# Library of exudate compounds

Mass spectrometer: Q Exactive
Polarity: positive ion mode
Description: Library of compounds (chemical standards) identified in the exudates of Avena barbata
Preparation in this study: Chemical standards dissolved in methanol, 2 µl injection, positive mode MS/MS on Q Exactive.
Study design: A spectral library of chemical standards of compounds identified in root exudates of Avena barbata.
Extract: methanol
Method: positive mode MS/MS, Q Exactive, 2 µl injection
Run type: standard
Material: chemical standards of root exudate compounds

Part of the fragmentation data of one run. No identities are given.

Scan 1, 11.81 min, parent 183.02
|m/z|Height|
|:---|:---|
|60.0566|6|
|98.9760|7|
|116.9867|7|
|118.0466|5|
|119.0192|5|
|123.9763|5|
|134.9971|8|
|141.9867|86|
|142.0353|17|
|142.0469|12|
|160.0572|100|
|161.0586|9|
|165.9983|10|
|178.0683|11|

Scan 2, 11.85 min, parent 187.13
|m/z|Height|
|:---|:---|
|83.0866|10|
|88.0225|72|
|104.9931|67|
|187.1270|100|

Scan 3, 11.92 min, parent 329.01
|m/z|Height|
|:---|:---|
|98.9850|100|
|104.9929|14|
|174.9927|38|
|176.9896|16|
|247.0042|12|
|251.0009|7|
|252.9986|13|
|329.0075|4|

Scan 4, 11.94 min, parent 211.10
|m/z|Height|
|:---|:---|
|60.0568|25|
|108.0582|26|
|152.0478|100|

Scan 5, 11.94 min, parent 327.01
|m/z|Height|
|:---|:---|
|98.9850|100|
|174.9926|71|
|251.0008|28|
|327.0088|5|

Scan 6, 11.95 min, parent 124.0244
|m/z|Height|
|:---|:---|
|101.0091|13|
|111.0213|5|
|119.0195|100|
|120.0204|9|

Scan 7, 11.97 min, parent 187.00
|m/z|Height|
|:---|:---|
|83.0865|12|
|88.0224|84|
|104.9930|100|
|142.0690|4|
|163.0183|5|
|181.0295|4|

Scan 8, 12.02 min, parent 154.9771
|m/z|Height|
|:---|:---|
|60.0566|6|
|69.9620|6|
|95.0612|26|
|131.9619|67|
|149.9724|100|
|154.9778|7|

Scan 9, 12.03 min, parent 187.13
|m/z|Height|
|:---|:---|
|83.0865|9|
|88.0224|76|
|104.9930|95|
|105.0489|4|
|142.0689|3|
|187.1269|100|

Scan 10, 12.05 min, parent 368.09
|m/z|Height|
|:---|:---|
|59.0615|12|
|60.0567|100|
|310.0372|10|

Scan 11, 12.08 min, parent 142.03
|m/z|Height|
|:---|:---|
|58.0662|11|
|71.0615|12|
|85.0768|59|
|98.0720|32|
|99.0755|5|
|99.9795|5|
|101.0091|15|
|101.9504|6|
|112.0876|98|
|113.0911|11|
|116.9869|4|
|117.9901|6|
|119.0195|100|
|119.9611|5|
|120.0203|10|
|124.0251|5|
|136.0005|5|
|137.0299|30|

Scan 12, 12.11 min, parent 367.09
|m/z|Height|
|:---|:---|
|59.0615|82|
|60.0567|100|
|309.0419|8|
|310.0372|12|

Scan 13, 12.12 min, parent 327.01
|m/z|Height|
|:---|:---|
|98.9850|100|
|174.9928|68|
|251.0013|27|
|327.0095|3|

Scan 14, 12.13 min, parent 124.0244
|m/z|Height|
|:---|:---|
|101.0093|11|
|111.0213|10|
|119.0196|100|
|120.0207|9|

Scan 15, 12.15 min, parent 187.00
|m/z|Height|
|:---|:---|
|83.0864|9|
|88.0225|82|
|104.9931|100|
|105.0486|3|
|142.0688|4|
|163.0184|4|
|181.0298|4|

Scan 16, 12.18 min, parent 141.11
|m/z|Height|
|:---|:---|
|56.9659|4|
|58.0662|5|
|71.0615|4|
|85.0770|22|
|98.0721|14|
|98.9762|17|
|99.9795|3|
|101.0094|3|
|112.0877|48|
|116.9866|21|
|117.9901|3|
|119.0195|20|
|134.9971|17|
|136.0006|4|
|137.0299|7|
|141.1140|100|

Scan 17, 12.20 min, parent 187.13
|m/z|Height|
|:---|:---|
|83.0864|10|
|88.0224|73|
|104.9930|97|
|142.0690|4|
|187.1269|100|

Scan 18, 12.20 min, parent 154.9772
|m/z|Height|
|:---|:---|
|69.9619|6|
|95.0612|23|
|131.9619|62|
|149.9724|100|
|154.9778|7|

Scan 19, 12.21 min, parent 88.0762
|m/z|Height|
|:---|:---|
|70.0661|23|
|72.0454|8|
|72.0818|14|
|88.0766|100|

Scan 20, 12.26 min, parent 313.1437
|m/z|Height|
|:---|:---|
|91.0551|100|
|92.0587|4|
|149.0239|48|
|205.0868|4|
|272.9701|11|

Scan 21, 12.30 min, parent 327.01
|m/z|Height|
|:---|:---|
|98.9850|100|
|174.9928|75|
|251.0009|28|

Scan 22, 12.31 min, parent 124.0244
|m/z|Height|
|:---|:---|
|100.0251|3|
|101.0091|13|
|111.0214|9|
|119.0196|100|
|120.0207|10|

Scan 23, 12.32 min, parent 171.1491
|m/z|Height|
|:---|:---|
|72.0454|21|
|83.0866|5|
|89.0719|48|
|171.1499|100|

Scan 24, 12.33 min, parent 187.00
|m/z|Height|
|:---|:---|
|83.0865|10|
|88.0225|77|
|104.9931|100|
|105.0487|4|
|130.9397|3|
|142.0691|4|
|163.0187|4|
|181.0293|4|

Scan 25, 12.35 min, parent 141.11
|m/z|Height|
|:---|:---|
|56.9659|2|
|58.0662|5|
|71.0615|3|
|85.0770|24|
|98.0722|14|
|98.9762|13|
|99.9796|2|
|112.0877|47|
|113.0916|1|
|116.9866|16|
|117.9901|2|
|119.0197|16|
|134.9970|14|
|136.0005|2|
|137.0301|5|
|141.1140|100|

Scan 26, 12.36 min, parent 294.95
|m/z|Height|
|:---|:---|
|59.0503|2|
|68.9838|2|
|157.0505|6|
|184.0198|14|
|185.0142|2|
|212.8836|3|
|240.0832|15|
|269.0337|4|
|294.9527|100|

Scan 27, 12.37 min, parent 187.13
|m/z|Height|
|:---|:---|
|83.0865|9|
|88.0224|72|
|104.9931|91|
|142.0693|5|
|181.0291|3|
|187.1270|100|

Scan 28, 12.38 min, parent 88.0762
|m/z|Height|
|:---|:---|
|70.0662|23|
|72.0454|6|
|72.0818|20|
|88.0766|100|

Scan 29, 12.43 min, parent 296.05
|m/z|Height|
|:---|:---|
|79.9234|4|
|88.0767|18|
|128.9545|5|
|184.0199|100|
|212.8737|5|
|240.0826|47|
|249.9744|4|
|250.9879|12|
|269.0370|5|

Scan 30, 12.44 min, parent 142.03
|m/z|Height|
|:---|:---|
|58.0662|10|
|71.0614|11|
|85.0770|50|
|97.0656|3|
|98.0723|25|
|101.0093|9|
|112.0877|100|
|113.0910|9|
|117.9900|4|
|119.0196|71|
|134.9975|3|
|137.0299|20|

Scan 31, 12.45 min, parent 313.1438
|m/z|Height|
|:---|:---|
|91.0551|100|
|92.0584|5|
|149.0238|52|
|205.0862|5|
|272.9699|13|

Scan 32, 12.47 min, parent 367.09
|m/z|Height|
|:---|:---|
|59.0615|100|
|60.0567|38|
|309.0417|11|
|310.0371|4|

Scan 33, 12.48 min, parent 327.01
|m/z|Height|
|:---|:---|
|98.9850|100|
|174.9928|67|
|251.0011|25|
|327.0089|4|

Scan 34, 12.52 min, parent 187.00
|m/z|Height|
|:---|:---|
|83.0864|11|
|88.0224|88|
|104.9930|100|
|142.0687|5|
|163.0186|4|
|181.0295|5|

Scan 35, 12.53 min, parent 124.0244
|m/z|Height|
|:---|:---|
|101.0090|11|
|111.0213|9|
|119.0195|100|
|120.0205|8|

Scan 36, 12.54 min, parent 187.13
|m/z|Height|
|:---|:---|
|83.0864|11|
|88.0224|77|
|104.9930|84|
|105.0488|3|
|187.1270|100|

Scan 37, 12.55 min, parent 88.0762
|m/z|Height|
|:---|:---|
|70.0297|2|
|70.0661|28|
|72.0454|8|
|72.0818|22|
|88.0766|100|

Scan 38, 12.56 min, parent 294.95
|m/z|Height|
|:---|:---|
|88.0767|4|
|157.0501|7|
|184.0205|22|
|189.1974|3|
|240.0829|20|
|250.9882|4|
|253.0116|12|
|294.9530|100|

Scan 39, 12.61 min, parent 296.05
|m/z|Height|
|:---|:---|
|88.0766|19|
|184.0198|100|
|199.8951|4|
|240.0827|49|
|250.9890|15|
|255.9863|14|
|269.0339|7|

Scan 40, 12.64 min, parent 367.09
|m/z|Height|
|:---|:---|
|59.0615|100|
|60.0567|27|
|309.0416|11|
|310.0373|3|

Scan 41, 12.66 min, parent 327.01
|m/z|Height|
|:---|:---|
|98.9850|100|
|174.9927|63|
|251.0011|24|

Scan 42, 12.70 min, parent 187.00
|m/z|Height|
|:---|:---|
|83.0864|11|
|88.0224|88|
|104.9931|100|
|105.0489|6|
|142.0691|5|
|163.0185|5|

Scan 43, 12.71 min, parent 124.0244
|m/z|Height|
|:---|:---|
|101.0091|14|
|111.0216|11|
|119.0196|100|
|120.0204|9|

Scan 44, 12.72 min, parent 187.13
|m/z|Height|
|:---|:---|
|83.0864|9|
|88.0224|72|
|104.9930|81|
|142.0690|4|
|187.1269|100|

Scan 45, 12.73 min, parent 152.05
|m/z|Height|
|:---|:---|
|58.0662|12|
|59.0503|1|
|59.0741|16|
|59.9648|1|
|89.0605|3|
|105.0713|1|
|109.0664|1|
|118.0652|1|
|129.9331|1|
|152.0478|100|

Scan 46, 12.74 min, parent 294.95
|m/z|Height|
|:---|:---|
|67.0332|3|
|69.0048|3|
|74.0136|3|
|76.9001|3|
|84.9598|3|
|157.0498|6|
|184.0202|27|
|203.0927|6|
|211.2480|3|
|240.0818|17|
|249.0293|18|
|250.9890|7|
|253.0122|5|
|267.0388|19|
|269.9154|3|
|272.0446|6|
|290.0543|7|
|294.9527|100|

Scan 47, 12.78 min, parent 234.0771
|m/z|Height|
|:---|:---|
|112.0740|17|
|144.9935|72|
|217.1078|3|
|234.0778|100|

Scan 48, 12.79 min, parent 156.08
|m/z|Height|
|:---|:---|
|95.0612|9|
|110.0720|100|
|138.0164|3|
|149.9727|3|
|156.0772|32|

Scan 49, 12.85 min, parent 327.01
|m/z|Height|
|:---|:---|
|98.9849|100|
|174.9927|61|
|251.0006|23|

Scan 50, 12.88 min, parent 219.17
|m/z|Height|
|:---|:---|
|59.0024|13|
|85.0293|32|
|203.1434|72|
|205.1594|100|

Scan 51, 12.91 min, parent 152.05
|m/z|Height|
|:---|:---|
|58.0662|10|
|59.0502|1|
|59.0740|15|
|89.0607|3|
|93.0706|1|
|104.0240|1|
|111.0682|1|
|111.9220|1|
|129.9330|2|
|152.0477|100|

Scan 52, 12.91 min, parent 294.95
|m/z|Height|
|:---|:---|
|87.0449|2|
|88.0766|3|
|145.9940|2|
|157.0510|4|
|184.0201|15|
|189.0069|3|
|194.9964|4|
|203.0928|4|
|213.0078|6|
|231.0184|15|
|240.0822|11|
|249.0291|52|
|250.9877|5|
|267.0396|69|
|272.0451|26|
|290.0549|26|
|294.9525|100|

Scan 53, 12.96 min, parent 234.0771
|m/z|Height|
|:---|:---|
|112.0740|17|
|144.9935|67|
|173.0811|3|
|217.1077|14|
|234.0777|100|

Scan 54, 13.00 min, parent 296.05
|m/z|Height|
|:---|:---|
|78.0113|3|
|88.0768|18|
|111.9194|3|
|184.0198|100|
|240.0831|55|
|249.0290|7|
|250.9884|18|
|267.0396|14|
|269.0355|20|

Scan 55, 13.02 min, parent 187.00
|m/z|Height|
|:---|:---|
|83.0866|12|
|88.0225|97|
|104.9931|100|
|142.0689|5|
|163.0188|5|
|181.0292|5|

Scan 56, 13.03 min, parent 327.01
|m/z|Height|
|:---|:---|
|98.9850|100|
|174.9929|58|
|251.0010|24|

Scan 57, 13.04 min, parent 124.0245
|m/z|Height|
|:---|:---|
|80.0505|4|
|96.0450|3|
|101.0091|11|
|111.0213|8|
|119.0196|100|
|120.0202|9|

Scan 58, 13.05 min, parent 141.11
|m/z|Height|
|:---|:---|
|56.9658|2|
|58.0663|5|
|71.0615|5|
|74.0975|2|
|85.0770|24|
|98.0722|13|
|98.9762|13|
|112.0877|47|
|113.0467|2|
|113.0911|2|
|116.9867|15|
|117.9903|2|
|119.0196|14|
|134.9970|13|
|136.0004|2|
|137.0304|4|
|141.1140|100|

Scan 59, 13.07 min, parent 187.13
|m/z|Height|
|:---|:---|
|83.0866|8|
|88.0225|70|
|104.9931|81|
|142.0691|3|
|187.1271|100|

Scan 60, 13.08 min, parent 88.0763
|m/z|Height|
|:---|:---|
|70.0662|25|
|72.0454|7|
|72.0818|23|
|88.0766|100|

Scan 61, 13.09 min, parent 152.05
|m/z|Height|
|:---|:---|
|58.0662|13|
|59.0504|2|
|59.0741|16|
|89.0604|4|
|112.8971|1|
|129.9317|1|
|152.0479|100|

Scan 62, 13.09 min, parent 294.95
|m/z|Height|
|:---|:---|
|82.9377|2|
|101.0602|3|
|157.0498|6|
|184.0199|23|
|203.0923|6|
|240.0825|12|
|250.9893|6|
|269.0361|4|
|294.9529|100|

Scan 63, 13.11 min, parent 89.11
|m/z|Height|
|:---|:---|
|70.0662|18|
|72.0454|21|
|72.0818|100|

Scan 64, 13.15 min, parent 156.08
|m/z|Height|
|:---|:---|
|95.0612|12|
|97.0518|3|
|110.0721|100|
|131.9621|7|
|149.9724|11|
|156.0775|36|

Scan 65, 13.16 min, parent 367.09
|m/z|Height|
|:---|:---|
|59.0615|100|
|60.0567|16|
|309.0415|10|

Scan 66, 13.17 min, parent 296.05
|m/z|Height|
|:---|:---|
|80.0861|3|
|88.0767|7|
|107.9680|4|
|184.0199|100|
|196.1826|4|
|207.2180|3|
|240.0829|60|
|250.9897|25|
|269.0344|12|

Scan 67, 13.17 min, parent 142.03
|m/z|Height|
|:---|:---|
|58.0662|9|
|71.0614|9|
|85.0770|45|
|86.0804|4|
|98.0721|30|
|101.0094|7|
|112.0877|100|
|113.0911|9|
|119.0197|55|
|120.0205|7|
|137.0300|15|

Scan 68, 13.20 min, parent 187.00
|m/z|Height|
|:---|:---|
|83.0864|12|
|88.0224|88|
|104.9930|100|
|105.0488|5|
|142.0687|4|
|163.0185|6|
|181.0295|5|

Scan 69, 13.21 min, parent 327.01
|m/z|Height|
|:---|:---|
|98.9849|100|
|174.9928|56|
|251.0008|27|

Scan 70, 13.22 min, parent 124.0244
|m/z|Height|
|:---|:---|
|101.0090|11|
|111.0209|9|
|119.0195|100|
|120.0206|10|

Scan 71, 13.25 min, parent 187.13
|m/z|Height|
|:---|:---|
|83.0865|11|
|88.0224|74|
|104.9930|89|
|105.0486|5|
|142.0692|3|
|187.1269|100|

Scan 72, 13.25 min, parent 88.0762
|m/z|Height|
|:---|:---|
|70.0661|26|
|72.0454|7|
|72.0818|25|
|88.0766|100|

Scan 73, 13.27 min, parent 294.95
|m/z|Height|
|:---|:---|
|59.0548|2|
|88.0769|3|
|157.0497|4|
|184.0193|27|
|212.8816|3|
|225.0440|3|
|240.0828|15|
|250.9887|10|
|269.0362|11|
|294.9524|100|

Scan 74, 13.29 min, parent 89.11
|m/z|Height|
|:---|:---|
|70.0662|18|
|72.0454|22|
|72.0818|100|
